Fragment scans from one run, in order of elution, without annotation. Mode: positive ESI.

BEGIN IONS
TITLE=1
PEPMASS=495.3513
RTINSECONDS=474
87.0423 49
89.0582 184
133.0839 245
177.1095 101
221.1413 35
311.2929 999
312.2968 192
313.3004 33
END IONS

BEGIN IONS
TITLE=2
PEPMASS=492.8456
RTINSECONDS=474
87.0432 32
89.0580 124
133.0836 100
155.0953 31
177.1108 106
227.2025 43
297.2774 90
311.2932 999
312.2967 188
END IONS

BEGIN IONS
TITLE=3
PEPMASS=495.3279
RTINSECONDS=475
89.0576 205
109.1017 34
133.0839 170
155.0989 34
177.1101 168
178.1139 33
188.1030 31
221.1375 50
267.2719 49
311.2927 999
312.2957 205
313.2971 35
495.3225 979
END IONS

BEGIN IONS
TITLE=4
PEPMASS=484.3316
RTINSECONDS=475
89.0576 38
97.0978 32
99.1140 31
133.0844 78
166.0856 79
177.1099 63
221.1449 33
267.2668 63
311.2932 999
312.2977 149
313.3013 40
353.2186 34
481.2614 30
END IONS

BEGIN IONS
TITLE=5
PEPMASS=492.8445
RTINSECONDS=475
89.0584 170
133.0836 162
155.0974 35
177.1091 95
199.1238 32
267.2666 53
311.2926 999
312.2951 210
END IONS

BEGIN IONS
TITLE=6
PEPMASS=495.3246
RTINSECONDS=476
89.0582 123
133.0845 186
155.0995 23
177.1098 107
221.1384 35
267.2671 29
311.2919 671
312.2962 197
313.3029 40
495.3226 999
END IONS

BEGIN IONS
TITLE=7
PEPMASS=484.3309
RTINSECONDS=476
89.0578 43
97.1008 33
133.0832 79
171.1360 35
177.1122 39
221.1383 34
267.2640 52
311.2935 999
312.2970 187
313.3016 39
377.2138 38
481.3450 57
END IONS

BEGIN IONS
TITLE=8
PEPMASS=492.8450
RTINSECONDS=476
87.0427 35
89.0585 171
95.0858 38
131.0671 45
133.0839 107
177.1108 174
221.1329 49
267.2677 54
297.2778 38
311.2939 999
312.2955 244
313.3055 33
484.3361 48
END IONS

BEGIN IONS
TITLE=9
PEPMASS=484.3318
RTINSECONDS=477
81.0708 54
89.0588 62
123.1190 36
133.0835 60
166.0893 46
177.1081 69
210.1239 31
221.1389 58
254.1389 44
267.2674 142
311.2941 999
312.2980 244
347.2766 31
351.1965 42
421.2397 32
464.3938 33
482.3417 35
END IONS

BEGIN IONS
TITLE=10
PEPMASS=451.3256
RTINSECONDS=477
85.0250 52
85.1022 132
87.0449 43
89.0575 251
99.0777 56
107.0835 47
123.1122 47
124.0776 49
131.0715 105
133.0852 527
134.0879 44
173.1548 52
175.0940 82
177.1105 116
183.1727 102
219.0493 50
227.2027 53
255.2292 49
267.2567 56
297.2081 44
311.2953 999
312.2957 244
313.3007 76
318.2007 46
364.0856 43
393.2226 50
435.3415 47
449.4868 46
END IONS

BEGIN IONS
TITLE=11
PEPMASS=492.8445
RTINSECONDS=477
85.0940 36
89.0586 146
95.0817 38
125.0819 32
133.0844 157
155.0997 66
177.1097 87
267.2651 79
311.2948 999
312.2954 223
END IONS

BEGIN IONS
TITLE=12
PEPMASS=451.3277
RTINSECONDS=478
89.0573 189
90.0628 35
91.0727 46
131.0655 36
133.0832 341
134.0914 58
171.1363 56
177.1081 217
183.1737 50
221.1343 37
227.2004 51
267.2618 96
283.1715 38
311.2941 999
312.2928 258
318.1939 51
336.1781 31
END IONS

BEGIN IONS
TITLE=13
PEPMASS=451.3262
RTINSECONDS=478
80.0548 58
83.0825 36
87.0423 45
89.0589 268
95.0792 35
97.0988 46
98.9860 51
131.0697 45
132.0689 32
133.0846 325
146.0920 57
155.1011 35
171.1366 75
177.1122 140
199.1291 70
221.1347 57
222.1405 45
228.2039 35
267.2624 35
311.2939 999
312.2970 120
313.2946 43
318.1843 32
433.3587 31
END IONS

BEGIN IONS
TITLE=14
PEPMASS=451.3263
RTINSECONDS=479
80.0557 52
85.0976 48
89.0575 314
97.1001 47
98.9731 59
131.0645 66
133.0715 91
133.0843 109
134.0892 40
157.1249 40
165.1601 93
173.1010 78
177.1093 135
193.1923 57
211.2027 45
221.1363 59
267.2592 76
267.2907 59
268.1992 48
283.1691 74
311.2370 45
311.2905 999
312.2570 50
312.3002 362
355.3209 43
371.2415 52
385.3426 43
448.2955 47
END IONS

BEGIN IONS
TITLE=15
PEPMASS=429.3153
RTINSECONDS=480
85.0251 38
85.0992 77
87.0416 39
89.0579 97
103.1228 32
107.0681 46
133.0854 129
155.0935 82
175.0948 36
177.1090 104
200.7805 35
221.1233 30
243.1545 35
265.1603 36
267.2611 39
295.1479 30
309.1883 33
311.2942 999
312.2980 151
314.3047 43
327.2029 36
371.2199 49
386.3418 30
399.9941 32
427.2705 30
427.4925 36
END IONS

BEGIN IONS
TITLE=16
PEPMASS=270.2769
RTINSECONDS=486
83.0836 80
85.0651 87
99.1146 59
123.1035 68
162.0795 96
270.2787 999
END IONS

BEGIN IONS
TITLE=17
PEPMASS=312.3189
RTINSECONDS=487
77.0028 815
81.0615 552
82.0747 762
83.0836 894
95.0818 500
96.0889 842
111.1140 684
121.0978 946
123.0761 710
149.1345 999
167.1330 736
220.8703 815
221.1522 526
239.0700 894
241.2509 605
246.0407 946
255.2043 605
270.2751 815
271.2749 762
309.7690 473
310.0909 526
310.2966 473
END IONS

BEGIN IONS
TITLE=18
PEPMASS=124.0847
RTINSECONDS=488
116.9725 33
124.0851 999
END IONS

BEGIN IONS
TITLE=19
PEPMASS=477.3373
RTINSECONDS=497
81.0670 64
87.0420 92
89.0594 217
93.0729 101
98.9809 241
99.1143 79
107.0684 104
117.0873 98
121.1027 82
137.1370 95
144.0768 98
166.0918 98
177.1084 92
208.0059 64
224.9243 73
267.1692 116
283.2654 76
298.3252 86
311.2946 999
329.6872 98
341.3409 82
363.1778 125
371.4196 144
416.2591 76
417.2905 70
417.3652 67
454.7860 73
475.3783 134
END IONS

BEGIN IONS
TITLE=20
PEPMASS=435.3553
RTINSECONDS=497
98.9830 999
99.0787 57
164.9780 48
174.1502 59
178.0969 44
180.9799 99
210.9995 51
214.0060 57
214.9844 46
229.0082 101
241.1762 48
267.1668 88
271.0495 44
301.0762 51
311.1909 53
311.2963 211
312.2959 101
314.3274 84
316.0961 92
349.1984 46
359.2384 53
373.3113 64
389.0866 51
414.2042 62
415.2587 51
417.3693 62
433.3027 136
433.4019 46
END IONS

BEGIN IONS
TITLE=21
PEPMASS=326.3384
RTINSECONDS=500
88.0717 107
97.0983 75
109.0905 57
128.0641 83
149.1352 78
186.2217 54
189.1609 110
263.0663 92
284.2879 60
285.2716 89
293.8829 95
324.3268 143
326.3410 999
END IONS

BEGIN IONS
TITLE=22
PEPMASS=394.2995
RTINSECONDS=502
109.0997 999
143.0861 100
149.0222 230
151.1466 91
168.0318 204
203.1300 78
221.1517 126
267.1732 82
267.2677 96
392.3136 82
392.3443 182
394.2969 156
END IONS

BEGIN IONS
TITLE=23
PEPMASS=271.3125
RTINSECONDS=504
85.0992 953
152.1574 999
189.1140 908
254.2436 908
END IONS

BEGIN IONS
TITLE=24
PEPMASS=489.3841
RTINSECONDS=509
113.1304 58
117.0907 81
137.0584 122
153.0418 70
159.0854 148
176.1299 105
177.1112 119
195.1227 163
253.8027 75
284.2169 58
311.2964 999
312.2954 276
313.3041 61
314.3750 52
448.9310 73
461.3861 107
471.3062 67
473.4281 99
486.3110 70
486.3583 49
487.3472 102
487.3916 70
487.8436 105
END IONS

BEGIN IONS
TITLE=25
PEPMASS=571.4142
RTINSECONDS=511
81.0257 55
99.0784 36
115.1092 124
117.0896 61
173.1513 134
174.1529 40
175.1310 36
185.1314 71
214.1530 124
231.1930 56
243.1741 62
272.1981 50
349.2566 35
532.5244 32
569.4025 999
571.4178 148
END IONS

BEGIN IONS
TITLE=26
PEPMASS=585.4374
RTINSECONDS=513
80.9481 40
89.0570 37
95.0859 34
115.0702 34
116.1161 40
117.0518 34
123.1131 37
129.0514 39
171.1362 38
227.1976 133
228.2017 43
233.1704 58
234.2311 37
283.2578 95
286.1830 42
303.1691 40
311.2886 35
320.2149 40
345.3536 73
389.3549 37
525.4045 47
558.0078 43
582.4010 641
582.8998 278
583.4063 253
583.8882 37
583.9248 48
585.4374 999
END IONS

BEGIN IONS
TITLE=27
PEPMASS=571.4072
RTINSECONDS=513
81.0307 128
86.0598 45
87.0402 60
101.0919 47
115.1104 267
117.0897 157
118.0910 37
156.1423 47
173.1553 194
174.1517 53
175.1325 48
185.1284 75
214.1529 45
227.1992 92
231.1941 83
232.1921 34
233.1707 128
241.1930 34
243.1845 39
272.1987 35
311.2919 30
339.3290 36
369.2658 57
429.2846 39
568.8901 34
569.2941 36
569.4004 999
571.4057 133
END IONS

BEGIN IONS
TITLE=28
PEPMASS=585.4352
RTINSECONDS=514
95.0808 71
116.0670 47
121.1003 44
123.1229 43
130.0979 46
163.1426 69
174.1420 55
195.1335 61
197.1161 40
202.1015 43
210.1108 48
226.1542 43
227.1993 521
233.1396 44
233.1844 57
244.1626 52
283.2683 48
288.1785 48
383.1837 43
475.3845 42
558.0096 87
581.6712 46
582.4014 512
582.9088 421
583.3802 50
583.4243 149
583.9050 87
585.4394 999
END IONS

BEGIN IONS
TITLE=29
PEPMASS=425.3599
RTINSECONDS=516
102.0532 44
118.0937 47
125.1333 81
133.0857 57
159.0507 64
167.0672 64
203.0865 42
357.2742 44
369.2958 54
408.3304 44
423.0094 49
423.3095 74
425.3576 999
END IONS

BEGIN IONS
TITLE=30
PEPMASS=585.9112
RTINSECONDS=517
86.0577 40
87.0414 64
99.0783 82
117.0888 150
125.1354 48
130.0850 40
133.0885 56
166.0871 40
172.1167 45
175.0941 61
179.1847 49
186.1131 43
214.0920 45
227.1672 52
227.1985 999
228.2040 106
267.1693 105
267.8351 50
283.2601 48
301.7020 63
525.4197 61
582.2878 42
582.3682 67
582.9079 125
583.4389 88
583.9005 57
584.3912 49
585.9147 144
END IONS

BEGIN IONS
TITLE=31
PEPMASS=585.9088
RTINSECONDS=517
81.0287 46
86.0610 50
89.0561 32
97.1028 36
99.0853 34
115.1134 55
117.0877 128
175.1348 52
199.1642 49
215.1245 36
224.9886 35
227.1993 999
228.2026 45
244.1417 39
255.2292 119
307.2563 38
309.2729 33
316.2560 41
323.2173 40
413.2603 33
475.3360 37
564.5322 34
582.8923 89
583.3766 61
583.4119 56
583.4545 48
583.5236 34
585.9050 247
END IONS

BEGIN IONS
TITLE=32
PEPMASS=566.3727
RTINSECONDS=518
116.0671 70
117.0902 80
133.0822 139
145.0823 50
157.1198 58
177.1075 59
191.1783 53
199.1808 67
214.1545 66
227.1045 61
227.1981 646
228.2007 150
248.1463 53
273.1750 53
282.2784 134
291.9453 50
299.3094 51
310.3135 125
311.2930 193
327.3533 78
354.2503 51
455.1363 58
508.4035 50
563.3846 91
563.8919 59
564.4036 163
564.5242 51
566.3708 999
END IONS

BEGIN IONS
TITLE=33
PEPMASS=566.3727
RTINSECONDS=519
89.0355 34
101.0586 37
117.0899 150
123.1021 37
133.0852 79
166.1195 35
199.1620 58
204.1552 59
226.8055 44
227.1996 930
227.9180 39
228.2057 113
233.1530 38
233.1732 68
255.2313 90
282.2789 119
284.3039 42
298.2235 39
300.3182 65
310.3078 206
311.2898 36
323.6665 44
377.2448 40
409.3013 34
448.2684 36
563.3253 88
564.4164 60
566.3740 999
END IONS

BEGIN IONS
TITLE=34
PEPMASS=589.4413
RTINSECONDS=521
101.0947 92
110.1053 106
115.0744 212
115.1094 693
116.0738 99
117.0890 999
166.1226 83
173.1518 582
175.1313 373
199.1650 230
203.1628 244
227.2009 352
230.1599 85
231.1939 85
233.1729 403
289.1581 90
291.2178 106
310.3184 168
327.3300 83
339.2913 108
352.2458 191
353.9541 115
407.2962 83
449.3730 87
586.0455 140
586.4271 163
587.3961 99
589.4409 110
END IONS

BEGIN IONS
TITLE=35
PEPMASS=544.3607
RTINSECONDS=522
81.0306 85
82.0715 49
85.1031 58
107.0840 43
117.0952 100
142.0221 47
155.1345 43
175.1306 61
183.1376 41
186.1095 47
199.1642 65
204.1500 49
227.1981 345
228.2039 76
243.2044 43
270.3096 49
275.1098 62
283.2625 50
302.7048 43
303.2871 43
326.3105 58
329.0232 55
346.2328 50
414.3371 59
445.2820 53
541.5374 53
542.3907 67
544.3630 999
END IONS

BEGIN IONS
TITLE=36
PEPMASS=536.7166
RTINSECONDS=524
87.0391 97
91.0836 121
117.0870 402
118.0909 134
157.0980 114
157.1261 104
161.0754 104
166.1270 161
175.1351 677
186.1216 104
202.7649 107
203.1329 107
215.1449 486
227.1979 325
233.1695 325
261.0507 111
269.0759 101
281.2980 365
282.2774 999
283.2953 148
291.2232 171
299.1450 117
299.3035 101
339.3241 566
340.3367 298
359.2077 127
389.2419 134
487.3457 137
END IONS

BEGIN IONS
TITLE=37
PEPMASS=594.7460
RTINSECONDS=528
81.0300 329
86.0582 274
87.0637 201
95.0875 213
117.0518 658
117.0893 999
124.0888 244
130.0847 353
172.1401 311
175.1321 329
186.1048 201
220.1544 213
223.0267 195
227.2009 329
233.1785 585
255.2310 682
279.2260 201
291.2076 292
299.1760 207
310.3204 615
311.3141 439
313.2682 292
327.3067 262
328.3655 256
339.3077 256
447.2864 195
591.3639 213
592.4808 505
END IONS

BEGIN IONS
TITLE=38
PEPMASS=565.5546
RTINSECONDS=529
117.0890 225
129.9682 121
175.1241 98
183.1017 101
190.8985 101
218.2037 104
227.1971 300
233.1761 199
233.1955 140
263.2787 127
265.2733 147
266.2802 98
281.2894 108
282.2781 366
284.2874 111
291.2047 98
299.3082 163
309.3257 111
310.3075 509
311.2992 147
312.3074 104
327.3321 134
410.3700 101
503.4610 147
532.4999 101
546.2504 108
563.3687 193
565.5624 999
END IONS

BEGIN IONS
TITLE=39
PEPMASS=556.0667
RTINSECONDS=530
87.0434 33
111.1086 33
117.0876 77
175.1321 79
185.1183 31
186.1312 41
227.2017 42
233.1656 34
279.8832 36
291.2180 56
487.9729 36
553.4078 999
554.4153 378
END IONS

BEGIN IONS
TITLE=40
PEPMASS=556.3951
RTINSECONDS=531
81.0301 124
117.0891 92
119.0853 41
139.1133 51
146.1128 59
157.1174 51
173.1208 38
186.1210 156
205.8800 40
215.1406 121
223.0611 38
225.1601 59
227.2039 38
232.1688 53
245.1661 43
248.2399 43
273.1784 51
287.0902 62
291.2159 41
331.2053 38
333.2800 43
362.7834 43
509.4214 41
553.3256 69
553.4065 999
553.5547 41
554.4111 540
554.8689 40
END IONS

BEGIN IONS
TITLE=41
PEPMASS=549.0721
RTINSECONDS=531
89.0563 95
99.0803 134
107.0908 109
108.0855 114
115.0746 134
117.0911 373
118.0929 75
124.0847 92
146.1111 100
157.1210 186
175.1328 999
176.1256 120
195.1249 122
199.1729 83
203.1275 109
204.1577 131
233.1767 395
253.1626 95
255.2316 125
264.2790 78
282.2906 150
309.9374 78
367.2632 134
407.3006 114
420.3047 114
523.0945 106
546.4915 142
547.4861 103
END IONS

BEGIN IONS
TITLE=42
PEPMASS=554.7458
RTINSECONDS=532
87.0450 198
115.0668 213
117.0893 999
137.1130 297
145.0892 213
157.0995 305
158.1296 248
166.1286 248
175.1291 730
177.1137 340
191.1811 234
215.1415 701
219.1167 234
233.1723 333
253.2182 213
273.1796 220
283.2756 220
291.2132 340
296.2551 390
298.2896 262
313.0244 241
337.0539 220
418.3030 205
427.8093 340
487.3267 205
503.4744 262
535.4802 205
552.5533 312
END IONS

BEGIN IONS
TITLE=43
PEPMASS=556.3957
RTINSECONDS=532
81.0301 291
87.0417 195
117.0893 999
146.1100 88
175.1313 689
186.1209 320
203.1210 237
204.1490 105
223.0597 81
227.1945 83
233.1700 322
242.1856 85
253.1780 85
291.2131 181
302.2064 90
305.7474 78
309.2697 78
357.7773 83
371.0677 90
387.2270 110
399.9187 98
506.8230 95
507.4762 100
549.8175 81
553.4052 327
553.5296 107
554.3495 120
554.4183 235
END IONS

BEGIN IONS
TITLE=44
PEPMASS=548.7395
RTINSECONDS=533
88.0417 67
99.0821 67
108.0790 81
115.0730 124
117.0894 994
137.1047 69
145.1029 81
146.1099 153
175.1298 999
176.1299 95
204.1572 150
215.1633 81
219.2108 72
233.1756 303
234.1744 124
241.2159 67
254.2850 64
264.2643 74
291.2116 181
309.2318 67
311.2890 100
349.2601 124
350.2429 60
407.2971 67
480.3173 60
500.4691 83
521.6951 62
546.4771 165
END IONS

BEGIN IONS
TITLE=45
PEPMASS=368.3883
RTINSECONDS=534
85.9400 143
112.0781 116
157.0979 57
177.0831 72
184.0687 75
184.8826 48
187.1037 48
268.2596 60
285.0260 57
299.0560 57
322.1786 78
366.3704 83
368.3926 999
END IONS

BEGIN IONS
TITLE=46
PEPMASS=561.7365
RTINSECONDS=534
108.1290 88
115.1134 88
117.0901 135
128.0688 113
173.1520 117
186.1251 95
243.1581 91
247.8333 120
259.2411 104
273.1864 233
281.3013 161
282.2739 621
283.2802 117
292.2169 123
309.3230 312
310.3114 999
311.2066 110
311.3136 145
342.2141 101
388.2296 95
389.3394 88
408.2590 139
424.4063 113
524.4542 104
525.4621 129
559.2860 98
559.3865 662
559.4749 470
END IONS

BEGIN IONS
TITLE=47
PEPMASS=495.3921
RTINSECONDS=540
83.0838 79
85.1010 96
89.0580 89
98.9830 999
99.0722 63
113.0573 76
140.9012 69
155.0185 92
171.1347 102
181.0652 89
184.8862 82
187.0348 76
261.1748 79
267.1249 112
267.1742 287
268.1576 66
315.0849 69
412.3615 76
419.2234 105
435.3573 307
435.8876 69
436.3188 76
436.3604 92
453.2974 66
457.3399 115
457.3717 76
475.3901 79
493.2331 188
END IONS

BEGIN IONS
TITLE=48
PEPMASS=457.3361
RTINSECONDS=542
109.0281 53
121.0157 96
136.1227 102
146.9131 86
191.9008 76
213.1235 79
233.1601 129
247.1466 99
270.2384 66
289.1571 105
341.9973 53
342.0821 142
342.1836 92
352.2247 66
353.2280 102
381.0963 66
417.9685 89
436.4225 92
437.4047 69
439.3595 86
457.3378 999
END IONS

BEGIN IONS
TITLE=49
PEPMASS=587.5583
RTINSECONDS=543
87.0424 557
115.0740 451
121.1087 403
175.1312 865
186.1231 672
215.1387 346
227.1940 355
247.8321 346
266.2933 336
282.2762 538
282.7062 327
284.2903 682
311.2945 327
438.3027 355
475.1864 586
531.2390 394
543.3371 394
548.5509 596
549.5445 451
566.5520 596
567.5459 624
568.5500 375
584.3982 346
584.4517 375
585.3937 509
585.4769 999
585.5595 605
586.0574 423
END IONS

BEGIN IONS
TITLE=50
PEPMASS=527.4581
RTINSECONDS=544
85.0987 71
98.9856 97
101.0539 43
148.0757 69
159.0685 58
160.0740 999
161.0730 69
162.0658 60
172.0858 73
177.0986 105
190.9005 221
201.2060 54
207.8756 54
245.1577 41
275.2744 43
332.7865 56
405.4074 52
415.7830 60
481.3301 49
486.3344 39
509.4001 45
510.3670 39
510.3969 39
524.5381 47
524.5984 47
525.2878 193
525.4207 58
527.4612 965
END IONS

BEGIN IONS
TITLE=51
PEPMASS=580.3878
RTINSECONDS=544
81.0289 101
81.0691 161
95.0828 68
99.0796 79
117.0873 113
175.1314 111
215.1438 101
227.2031 111
243.1494 75
244.1651 99
250.9708 64
256.2348 181
264.2712 72
276.1566 70
283.2649 185
284.2963 77
287.1838 75
310.3112 83
451.4005 75
548.5436 109
560.5287 81
561.4853 93
577.3964 97
577.4581 113
577.5091 101
578.4031 93
578.4793 113
580.3852 999
END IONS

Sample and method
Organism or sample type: Homo sapiens
MS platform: maXis impact HD
Material: stool (fecal swab)
Extract: 90% ethanol-water
Method: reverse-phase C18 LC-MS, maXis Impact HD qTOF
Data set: American Gut Phase 1 - Metabolomics
Keywords: human, stool, fecal, metabolome
